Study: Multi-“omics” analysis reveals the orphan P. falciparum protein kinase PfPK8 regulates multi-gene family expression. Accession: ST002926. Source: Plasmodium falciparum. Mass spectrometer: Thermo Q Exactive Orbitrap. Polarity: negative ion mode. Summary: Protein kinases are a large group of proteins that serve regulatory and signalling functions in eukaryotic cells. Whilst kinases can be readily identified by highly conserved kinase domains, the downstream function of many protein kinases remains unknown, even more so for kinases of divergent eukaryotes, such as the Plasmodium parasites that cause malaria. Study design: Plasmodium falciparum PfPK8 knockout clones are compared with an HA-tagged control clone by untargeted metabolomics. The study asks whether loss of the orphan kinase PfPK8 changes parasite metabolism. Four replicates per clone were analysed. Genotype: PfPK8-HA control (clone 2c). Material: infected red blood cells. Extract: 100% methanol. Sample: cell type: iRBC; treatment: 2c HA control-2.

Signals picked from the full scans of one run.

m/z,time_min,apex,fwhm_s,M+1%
117.019,14.82,6.0e6,12,5
244.059,14.84,2.9e7,12,7
228.064,14.84,2.4e6,12,6
122.985,14.84,1.2e6,12,3
280.036,14.84,9.5e5,10,-
323.028,14.85,1.2e7,13,10
182.059,14.85,1.2e7,12,6
96.969,14.85,1.1e7,13,-
298.070,14.85,2.7e6,14,11
426.022,14.85,1.7e6,14,13
427.125,14.85,1.6e6,10,14
147.030,14.85,9.3e5,12,8
152.012,14.85,9.0e5,12,3
548.191,14.85,8.6e5,8,18
365.125,14.85,7.8e5,10,15
200.069,14.85,5.8e5,12,-
167.035,14.85,5.5e5,10,-
243.099,14.87,2.9e6,14,13
506.094,14.87,6.7e5,12,17
244.085,14.87,5.0e5,10,-
694.260,14.92,4.9e5,8,27
145.074,14.93,7.2e5,7,-
511.194,14.93,6.3e5,10,22
328.128,14.95,3.0e6,11,13
145.062,14.97,3.9e7,11,5
128.035,14.97,8.4e5,14,6
259.022,14.97,5.2e5,12,12
261.038,14.98,1.2e7,12,7
127.051,14.98,1.3e6,12,7
291.131,14.98,1.1e6,9,13
145.050,15.00,7.2e5,11,4
145.071,15.00,5.8e5,10,-
168.043,15.01,1.8e6,21,4
168.991,15.06,7.4e5,12,3
334.033,15.08,1.4e6,12,14
290.044,15.08,8.0e5,11,12
211.001,15.10,8.9e5,12,6
429.058,15.13,5.2e6,13,15
189.052,15.13,1.0e6,13,7
276.988,15.14,4.3e6,11,5
171.041,15.14,1.8e6,13,8
229.083,15.16,1.9e7,16,10
145.014,15.16,1.9e7,13,6
101.024,15.16,2.8e6,12,5
428.026,15.16,6.3e5,13,20
131.046,15.17,8.0e6,13,5
347.040,15.17,4.9e6,12,13
487.100,15.17,2.0e6,13,17
113.036,15.17,5.2e5,14,4
483.184,15.25,2.2e6,14,23
203.067,15.25,1.5e6,12,9
229.012,15.32,3.2e6,16,7
242.151,15.35,1.5e6,19,12
514.325,15.37,7.9e5,14,26
233.078,15.37,5.1e5,14,12
219.062,15.43,7.3e5,7,7
246.073,15.45,5.5e5,13,-
326.989,15.47,1.4e6,8,5
314.906,15.47,6.2e5,15,-
216.928,15.47,5.3e5,15,-
412.883,15.52,8.3e5,16,-
512.823,15.55,1.5e6,13,-
214.049,15.55,9.1e5,13,-
610.800,15.55,7.9e5,14,-
586.854,15.58,2.2e6,12,-
684.831,15.58,1.1e6,11,-
158.025,15.60,6.8e5,11,-
782.808,15.60,6.1e5,11,-
194.961,15.60,4.9e5,12,-
322.045,15.61,1.6e6,12,12
96.969,15.63,6.9e7,14,0
194.946,15.63,5.8e7,13,0
292.923,15.63,3.0e7,14,1
176.936,15.63,2.3e7,13,0
390.900,15.63,9.1e6,14,1
488.877,15.63,4.2e6,13,-
317.058,15.63,3.0e6,13,10
230.991,15.63,1.2e6,14,-
414.846,15.63,1.1e6,13,4
415.035,15.63,1.0e6,12,18
420.021,15.63,6.3e5,12,-
133.014,15.64,3.3e7,15,4
115.004,15.64,2.0e6,14,-
158.925,15.64,6.6e5,13,-
96.963,15.67,1.3e6,8,-
104.035,15.67,8.8e5,12,-
133.004,15.67,6.6e5,10,-
629.896,15.71,9.7e5,8,-
727.873,15.71,7.0e5,7,-
825.850,15.71,5.0e5,6,-
531.919,15.73,1.4e6,9,3
868.893,15.74,5.1e5,7,8
237.989,15.76,4.5e6,14,3
433.942,15.76,1.0e6,12,-
770.915,15.76,8.0e5,10,8
259.022,15.76,6.8e5,15,-
140.012,15.77,1.6e7,13,3
672.939,15.77,9.6e5,13,8
335.966,15.79,9.7e5,15,-
813.958,15.79,6.0e5,10,10
281.031,15.81,8.6e5,10,-
574.962,15.82,5.3e5,12,8
715.981,15.82,5.0e5,10,10
565.048,15.98,7.0e6,13,18
289.033,15.98,1.6e6,13,7
387.010,15.98,8.6e5,13,9
96.969,16.10,5.2e6,7,-
445.053,16.13,5.6e6,12,14
402.995,16.13,8.7e5,12,12
184.002,16.15,1.6e6,12,4
281.979,16.15,6.1e5,12,4
239.017,16.17,1.3e6,13,8
387.117,16.23,2.5e6,13,13
189.052,16.29,2.1e6,12,6
260.125,16.33,9.0e5,12,11
175.036,16.35,5.6e6,11,5
132.030,16.35,2.1e6,12,5
362.051,16.43,3.1e6,12,12
742.069,16.49,8.7e5,13,30
275.089,16.49,5.3e5,11,12
372.141,16.55,1.2e6,13,19
357.000,16.55,6.9e5,13,7
259.022,16.57,2.7e6,13,8
184.986,16.64,1.1e6,24,-
241.012,16.69,8.8e5,11,7
202.120,16.72,5.3e5,15,9
96.969,16.74,2.4e6,13,-
425.081,16.79,2.0e6,13,16
338.067,16.81,8.7e5,12,14
523.055,16.81,4.9e5,14,17
96.960,16.85,1.2e6,7,-
261.073,16.94,9.1e5,19,-
179.056,16.96,2.0e6,12,7
259.022,16.97,2.5e6,11,7
549.297,16.97,1.2e6,38,28
356.989,16.97,7.0e5,11,11
775.466,16.97,5.3e5,45,43
96.960,17.04,2.6e6,14,-
247.057,17.04,2.0e6,12,9
611.145,17.14,4.3e6,13,28
709.115,17.14,1.1e6,13,27
166.975,17.17,4.9e5,12,-
96.960,17.34,2.3e6,6,-
173.009,17.34,5.3e5,12,7
96.969,17.36,1.5e6,29,-
194.937,17.43,6.1e5,60,-
194.928,17.51,1.3e7,12,-
96.960,17.51,8.6e6,11,-
216.909,17.51,2.3e6,14,-
196.923,17.51,1.2e6,11,-
118.942,17.51,5.3e5,42,-
314.877,17.51,4.9e5,11,-
191.020,17.72,8.6e6,13,6
354.061,17.72,9.9e5,12,12
604.070,17.82,5.4e5,13,19
96.969,17.98,1.1e6,5,-
96.960,18.07,1.1e6,10,-
422.088,18.08,5.8e5,12,18
96.969,18.15,1.1e6,5,-
96.969,18.32,1.1e6,6,-
96.969,18.68,1.0e6,10,-
96.969,18.90,9.1e5,9,-
96.969,18.98,9.0e5,13,-
96.960,19.03,7.5e5,11,-
96.969,19.26,8.4e5,22,-
96.960,19.27,6.7e5,9,-
96.960,19.46,6.6e5,23,-
451.329,19.73,1.3e6,132,31
513.329,19.74,6.1e5,148,-
96.960,19.74,5.7e5,17,-
514.326,19.81,6.0e5,142,24
96.969,19.84,7.1e5,7,-
96.960,19.98,5.7e5,11,-
96.960,20.14,5.7e5,11,-
96.969,20.21,7.2e5,13,-
96.969,20.43,7.0e5,38,-
96.960,20.45,5.4e5,15,-
96.960,20.85,5.5e5,71,-
307.151,21.15,7.4e5,29,15
96.969,21.30,5.1e5,4,-
96.969,21.37,5.7e5,13,-
96.969,22.17,4.9e5,6,-
96.969,22.45,4.8e5,17,-
96.969,22.61,5.0e5,9,-
145.098,22.70,3.5e6,11,7
96.969,22.71,4.8e5,20,-
369.200,23.65,4.8e5,17,15
173.104,23.70,9.8e6,20,7
347.216,23.70,7.3e5,17,15
131.083,23.72,7.0e5,20,6
195.086,23.72,5.6e5,28,-
122.958,26.10,6.4e5,17,-
122.960,26.12,4.9e5,8,-
96.988,26.15,1.1e6,21,-
144.975,26.16,1.4e7,22,3
272.922,26.16,3.0e6,17,3
335.899,26.16,1.3e6,14,-
336.900,26.16,7.6e5,14,-
685.776,26.18,1.3e6,14,-
526.830,26.18,7.7e5,13,-
440.885,26.18,7.7e5,15,-
1036.655,26.18,7.7e5,13,-
230.936,26.18,6.9e5,17,-
188.962,26.18,5.7e5,9,-
378.886,26.20,2.3e6,15,-
356.904,26.20,9.7e5,16,-
389.876,26.20,8.8e5,11,-
188.921,26.20,8.4e5,16,-
462.869,26.20,8.0e5,9,-
246.942,26.20,6.9e5,16,-
431.868,26.20,6.6e5,4,-
228.941,26.20,6.2e5,16,-
568.832,26.20,6.1e5,7,-
188.953,26.20,6.1e5,23,-
228.907,26.20,5.5e5,11,-
162.960,26.21,1.8e7,16,1
347.886,26.21,1.5e7,14,5
824.725,26.21,5.4e6,14,14
930.690,26.21,3.1e6,12,-
718.761,26.21,2.4e6,12,11
559.814,26.21,1.9e6,12,-
314.900,26.21,1.8e6,14,-
453.850,26.21,9.5e5,14,-
771.743,26.21,9.3e5,12,-
654.787,26.21,7.7e5,9,-
100.992,26.21,6.6e5,11,-
844.725,26.21,6.3e5,12,-
228.932,26.23,4.6e7,17,3
400.868,26.23,3.8e7,14,5
334.896,26.23,3.0e7,15,-
367.882,26.23,1.3e7,14,5
440.860,26.23,1.2e7,15,6
612.796,26.23,8.6e6,14,8
268.924,26.23,5.0e6,16,-
546.824,26.23,3.4e6,14,8
579.811,26.23,1.9e6,13,13
665.778,26.23,1.5e6,14,14
632.794,26.23,1.3e6,13,-
401.369,26.23,1.2e6,14,-
368.384,26.23,1.1e6,13,65
908.706,26.23,1.0e6,13,-
1014.671,26.23,9.8e5,13,-
738.758,26.23,9.3e5,14,21
802.741,26.23,6.2e5,12,-
590.815,26.23,5.9e5,12,-
188.939,26.24,5.7e7,17,3
122.968,26.24,3.6e7,20,1
294.903,26.24,3.5e7,15,4
100.985,26.24,3.1e7,24,-
166.957,26.24,1.7e7,20,-
206.950,26.24,1.3e7,20,-
184.968,26.24,1.1e7,22,-
506.832,26.24,8.4e6,14,8
140.978,26.24,8.0e6,22,-
312.914,26.24,7.3e6,17,6
190.955,26.24,3.4e6,14,-
484.850,26.24,3.0e6,14,-
150.962,26.24,2.8e6,17,-
256.927,26.24,2.0e6,15,-
348.387,26.24,1.2e6,14,58
296.921,26.24,9.0e5,8,-
362.891,26.24,8.8e5,12,-
295.405,26.24,6.0e5,16,-
152.978,26.24,5.1e5,18,-
168.973,26.26,1.8e6,15,-
791.741,26.26,8.1e5,12,-
250.940,26.30,5.3e5,4,-
204.913,26.66,5.5e5,8,3
220.887,26.89,7.4e5,28,-
216.916,26.92,1.3e6,17,4
144.954,26.92,5.3e5,18,-
116.960,26.94,2.2e7,20,-
160.949,26.94,1.4e7,20,3
198.905,26.94,4.3e6,16,-
260.906,26.94,1.2e6,17,3
430.740,26.94,5.5e5,14,-
254.872,26.94,4.9e5,15,-
536.730,26.94,4.9e5,15,14
236.861,26.96,1.1e7,15,3
154.915,26.96,4.9e6,16,2
336.817,26.96,2.7e6,14,5
292.828,26.96,1.6e6,14,3
374.773,26.96,1.3e6,14,5
436.774,26.96,1.3e6,14,-
298.862,26.96,1.1e6,15,-
398.818,26.96,7.2e5,13,-
438.772,26.96,5.5e5,13,3
512.685,26.96,5.0e5,16,4
200.903,26.99,6.0e5,16,-
118.958,27.01,1.7e6,20,1
100.964,27.01,9.4e5,18,-
293.176,27.87,2.7e6,11,18
171.139,27.92,5.9e5,19,12
94.980,27.99,1.1e6,12,-
166.054,28.02,1.0e6,25,6
112.994,28.17,5.1e5,5,-
225.161,28.28,9.5e6,43,-
109.004,28.31,1.3e6,30,-
143.083,28.31,8.2e5,49,-
227.220,28.31,5.6e5,6,-
514.328,28.34,7.2e6,44,24
283.264,28.34,6.8e6,33,20
399.250,28.34,3.6e6,32,21
213.161,28.34,3.6e6,35,-
277.145,28.34,7.1e5,27,-
255.204,28.34,6.4e5,7,-
339.200,28.34,4.9e5,30,-
439.329,28.35,6.6e5,32,-
367.224,28.37,7.3e5,37,-
207.012,28.38,6.1e5,14,-
489.304,28.40,7.0e5,34,-
255.255,28.41,7.0e5,14,-
255.204,28.43,7.6e5,15,-
269.249,28.44,7.2e5,30,-
226.165,28.46,1.2e6,38,-
488.309,28.46,5.8e5,37,-
255.233,28.48,5.5e7,29,18
451.329,28.48,2.9e7,35,27
677.497,28.48,2.0e7,31,43
739.498,28.48,1.8e7,30,45
513.329,28.48,1.5e7,33,-
279.233,28.48,2.9e6,26,18
241.156,28.48,1.9e6,38,-
227.232,28.48,1.0e6,17,16
297.153,28.48,1.0e6,24,-
227.140,28.48,4.8e5,33,-
114.936,28.49,4.3e6,24,-
311.169,28.49,2.8e6,25,-
325.184,28.49,2.2e6,28,-
116.934,28.49,2.1e6,32,-
281.249,28.49,1.6e6,29,20
135.945,28.49,8.1e5,33,-
200.174,28.49,7.4e5,17,-
269.212,28.51,5.0e5,19,-
297.243,28.51,4.8e5,22,-
369.251,28.52,1.1e6,32,24
199.170,28.54,5.3e6,19,-
265.148,28.54,1.2e6,21,-
312.172,28.54,5.4e5,26,-
227.202,28.55,1.1e8,21,15
487.306,28.55,2.0e6,37,-
212.075,28.55,1.4e6,17,-
467.324,28.55,6.5e5,35,-
271.228,28.55,5.7e5,18,26
326.188,28.55,5.4e5,26,-
241.217,28.57,1.3e6,26,17
391.284,28.57,8.4e5,14,34
273.207,28.57,5.6e5,16,-
253.217,28.57,5.1e5,24,-
213.186,28.57,4.9e5,19,-
227.178,28.60,1.8e6,14,16
123.902,28.60,6.6e5,41,-
227.225,28.73,6.6e5,4,-
109.004,29.18,9.5e5,12,-
109.004,29.88,1.1e6,60,-
114.936,30.14,1.0e6,29,-
114.936,30.54,1.0e6,21,-
109.004,31.09,1.3e6,68,-
